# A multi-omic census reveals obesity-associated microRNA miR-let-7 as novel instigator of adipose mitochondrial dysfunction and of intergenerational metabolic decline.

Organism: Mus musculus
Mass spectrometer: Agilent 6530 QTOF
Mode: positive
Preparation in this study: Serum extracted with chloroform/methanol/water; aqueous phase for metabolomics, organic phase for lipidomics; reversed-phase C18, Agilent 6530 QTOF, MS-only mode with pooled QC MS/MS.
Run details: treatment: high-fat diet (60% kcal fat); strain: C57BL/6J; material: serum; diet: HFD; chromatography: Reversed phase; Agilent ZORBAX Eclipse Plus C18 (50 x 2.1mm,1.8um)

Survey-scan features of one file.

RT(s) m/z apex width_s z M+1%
333 359.207 4.5e4 2 1 18
333 397.163 1.9e4 2 1 19
334 307.115 7.9e3 2 1 18
334 302.160 5.4e3 2 - -
334 221.082 4.5e3 2 - -
335 420.260 3.4e5 2 1 20
335 425.215 9.1e4 2 1 21
335 403.232 2.2e4 2 1 24
335 441.189 1.6e4 2 1 24
335 346.189 4.5e3 3 1 18
335 351.142 7.2e3 2 1 19
335 346.185 5.6e3 2 1 15
336 464.286 1.8e5 2 1 25
336 469.241 4.3e4 2 1 25
336 485.214 1.1e4 2 1 25
336 447.258 9.6e3 2 1 24
336 508.312 8.9e4 2 1 26
336 513.267 1.8e4 2 1 30
336 529.242 5.1e3 2 1 27
337 390.212 6.6e3 2 - -
337 395.167 4.6e3 2 1 20
337 552.338 3.3e4 2 1 27
337 557.293 7.3e3 2 1 26
338 596.364 1.1e4 2 1 32
338 244.190 1.0e4 1 - -
338 226.180 5.2e3 2 - -
339 266.172 7.0e3 3 1 19
341 406.203 4.4e3 2 1 39
342 274.274 2.2e4 2 1 20
343 175.075 7.8e3 2 1 15
343 193.086 5.7e3 2 - -
353 343.295 8.9e3 2 1 24
353 365.277 8.0e3 2 1 21
353 230.249 5.8e3 1 1 21
354 228.269 6.1e4 2 1 17
355 256.300 3.0e4 2 1 17
361 404.228 4.6e3 2 1 20
361 360.202 6.5e3 2 1 23
362 603.195 8.4e3 3 1 32
362 316.177 6.7e3 2 - -
362 321.132 4.9e3 2 1 20
363 250.178 4.8e3 4 1 19
363 277.105 4.8e3 2 1 17
364 647.221 8.1e3 3 1 33
366 227.126 3.9e4 2 1 10
366 205.144 1.7e4 2 1 11
366 87.045 7.4e3 2 - -
366 222.170 4.7e3 2 - -
367 155.107 7.0e3 2 1 11
371 340.357 5.5e3 2 - -
372 304.300 5.8e3 2 - -
372 256.300 7.4e4 2 1 20
374 158.154 2.5e4 2 1 10
375 342.371 4.7e3 3 1 27
376 340.357 6.4e3 2 1 22
379 371.326 5.8e3 2 1 28
380 298.347 7.1e3 2 1 23
383 380.256 1.4e4 3 1 20
383 423.236 5.1e3 4 1 31
384 402.357 7.2e3 2 1 26
384 261.148 4.9e3 2 - -
385 177.055 4.1e4 2 1 10
385 223.097 3.0e4 2 1 14
385 149.023 1.4e4 2 1 9
386 457.157 4.4e3 2 1 24
387 284.332 7.1e3 2 1 22
387 409.178 7.3e3 2 - -
387 387.195 5.1e3 2 - -
388 235.133 5.8e3 2 - -
388 217.123 4.5e3 2 - -
390 495.126 6.1e3 2 1 29
391 326.379 1.9e5 2 1 23
393 485.190 9.4e3 4 1 22
393 501.164 5.2e3 4 1 35
393 480.234 4.5e3 5 1 30
395 430.389 9.0e3 2 1 29
397 209.190 4.4e3 4 1 17
401 485.190 1.2e4 4 1 27
401 480.235 7.7e3 3 1 27
401 501.165 6.0e3 3 1 29
402 520.341 7.3e3 2 1 32
402 337.236 1.5e4 4 1 23
402 332.281 6.0e3 2 1 24
405 544.340 1.2e4 3 1 28
406 307.188 1.2e4 5 1 17
407 520.340 5.0e4 3 1 30
407 104.107 2.8e4 5 1 7
407 542.321 1.9e4 3 1 28
418 121.051 4.1e4 166 1 8
418 496.341 7.1e3 4 1 34
420 368.426 1.4e4 3 1 28
420 267.173 1.8e5 2 1 13
420 289.155 5.1e4 2 1 14
420 98.984 4.1e4 2 - -
420 211.110 3.7e4 2 1 11
420 155.047 1.7e4 2 1 5
420 533.337 1.5e4 2 1 29
420 312.230 5.3e3 2 - -
422 243.136 4.4e3 2 - -
422 64.016 2.3e4 99 1 4
429 496.341 3.3e4 6 1 26
429 104.107 2.9e4 10 1 6
429 518.322 1.5e4 6 1 33
430 335.220 5.7e3 3 - -
435 383.205 6.6e4 2 1 18
435 361.223 2.0e4 2 1 19
435 399.179 1.1e4 2 1 17
435 378.249 8.8e3 2 - -
437 101.075 4.9e3 86 - -
437 144.982 5.5e4 4 1 6
437 103.956 1.3e4 8 1 3
438 279.160 1.3e4 3 1 16
439 233.194 6.4e3 2 1 17
443 441.297 2.9e4 44 1 28
445 433.331 5.1e3 39 - -
446 419.315 2.2e5 30 1 27
448 810.557 9.9e3 5 1 43
449 326.375 1.1e4 6 - -
449 810.547 9.0e3 4 1 47
449 766.532 1.3e4 4 1 45
449 771.479 4.4e3 3 1 45
450 766.522 1.3e4 4 1 40
450 722.498 1.4e4 3 1 38
452 420.320 5.7e4 3 - -
452 678.477 9.6e3 4 1 41
453 102.127 1.0e4 71 - -
453 634.454 7.8e3 3 - -
453 403.233 7.7e3 2 1 31
453 425.213 1.5e4 3 1 24
453 590.422 5.9e3 4 1 40
455 546.394 4.8e3 3 1 41
457 442.301 8.9e3 40 - -
458 326.377 1.2e4 14 - -
462 441.295 3.0e4 20 - -
464 419.313 2.5e5 17 - -
464 899.432 8.0e3 7 1 52
464 894.474 5.1e3 3 1 53
464 326.375 1.2e4 12 - -
471 442.298 8.8e3 15 - -
472 419.316 2.3e5 2 - -
473 326.378 1.2e4 2 - -
473 398.232 7.4e3 2 1 30
473 420.213 4.4e3 2 - -
476 441.295 3.1e4 8 1 28
478 326.379 1.3e4 2 1 28
478 512.416 4.7e3 2 1 31
479 457.270 5.4e3 9 1 33
479 424.365 1.2e4 3 1 29
479 341.268 9.8e3 2 1 23
479 385.292 8.8e3 3 1 28
479 468.391 7.7e3 3 1 29
479 336.311 1.8e4 3 1 20
479 380.338 1.7e4 3 1 30
479 319.285 8.4e3 3 1 20
479 363.310 5.1e3 3 1 22
480 420.319 1.1e5 8 - -
480 922.003 4.6e3 30 - -
481 100.076 3.4e4 101 - -
481 149.022 1.2e4 27 1 10
481 71.086 5.2e3 13 - -
481 419.316 4.0e5 8 - -
481 421.322 1.9e4 8 - -
481 127.147 9.2e3 18 1 13
481 275.165 8.3e3 6 - -
482 293.176 5.7e3 6 - -
482 433.329 8.5e3 10 - -
490 226.950 1.1e4 5 - -
491 90.976 1.0e4 5 - -
492 441.294 5.7e4 12 1 30
492 859.597 1.1e4 9 1 57
493 192.943 5.1e3 2 - -
493 107.966 3.0e4 2 - -
494 158.963 1.3e4 6 - -
494 217.103 5.8e3 3 1 13
494 162.905 4.4e3 2 - -
494 64.016 9.2e4 6 1 3
494 80.947 9.2e3 1 - -
495 216.920 5.9e3 1 - -
496 90.977 2.8e4 4 1 2
496 430.914 1.2e4 6 1 13
496 362.926 1.1e4 6 - -
496 498.901 1.1e4 5 - -
496 566.888 1.0e4 4 - -
496 770.850 7.0e3 4 1 15
496 294.939 6.9e3 5 1 7
496 838.838 6.1e3 4 1 15
496 974.810 5.2e3 3 1 15
497 906.827 5.8e3 4 1 17
498 357.148 1.1e4 3 1 20
498 425.136 6.0e3 3 1 24
498 493.122 5.0e3 3 1 21
499 922.010 2.3e4 4 1 23
501 371.163 6.9e3 3 1 22
501 130.159 4.5e3 4 1 14
502 228.269 1.3e4 2 1 19
502 340.357 6.6e3 2 1 27
502 406.203 5.4e3 2 1 36
502 342.372 4.4e3 2 - -
502 256.300 1.3e4 2 1 20
502 326.378 4.1e4 2 1 23
502 284.332 7.8e3 2 - -
505 457.276 5.7e3 40 - -
506 421.322 1.2e4 29 1 17
507 442.302 7.4e3 32 - -
507 149.023 1.0e4 56 - -
508 419.315 2.5e5 55 1 28
508 127.147 5.5e3 66 - -
509 275.164 5.9e3 56 1 20
518 368.423 7.1e3 3 1 31
524 433.330 1.1e4 23 - -
526 101.075 4.7e3 77 - -
526 433.332 1.2e4 2 - -
531 275.167 4.4e3 3 - -
537 441.297 2.8e4 73 1 29
537 433.328 1.3e4 25 - -
537 421.319 9.6e3 31 1 16
537 457.274 4.3e3 7 1 32
545 256.298 4.4e3 19 - -
552 102.127 1.1e4 65 - -
555 144.982 3.6e4 74 - -
557 442.304 6.7e3 2 - -
559 433.330 9.7e3 13 - -
559 105.954 4.5e3 73 - -
564 421.323 7.4e3 9 - -
566 146.980 1.6e4 74 - -
566 103.955 9.6e3 74 - -
571 143.959 3.1e4 6 - -
571 140.995 1.1e4 7 - -
571 101.965 7.4e3 6 - -
571 184.986 8.7e4 5 1 7
571 99.969 1.9e4 6 - -
571 145.957 1.1e4 7 - -
571 98.962 8.1e3 8 - -
571 188.980 5.1e3 5 - -
572 90.508 3.4e4 8 - -
572 91.505 1.3e4 9 - -
572 100.076 3.2e4 76 - -
573 457.272 8.2e3 19 1 30
573 859.606 5.3e3 7 1 60
576 125.986 2.0e4 7 - -
576 167.013 1.1e4 6 - -
576 81.521 7.9e3 6 - -
576 61.008 4.9e3 7 - -
576 84.960 4.6e3 7 - -
577 271.916 4.5e3 8 - -
582 141.958 5.9e4 18 1 7
582 182.985 3.5e4 19 - -
582 97.969 1.1e4 19 - -
583 287.889 1.1e4 7 1 15
586 172.957 1.6e4 3 1 10
586 131.930 1.1e4 2 1 7
588 199.978 5.7e3 3 - -
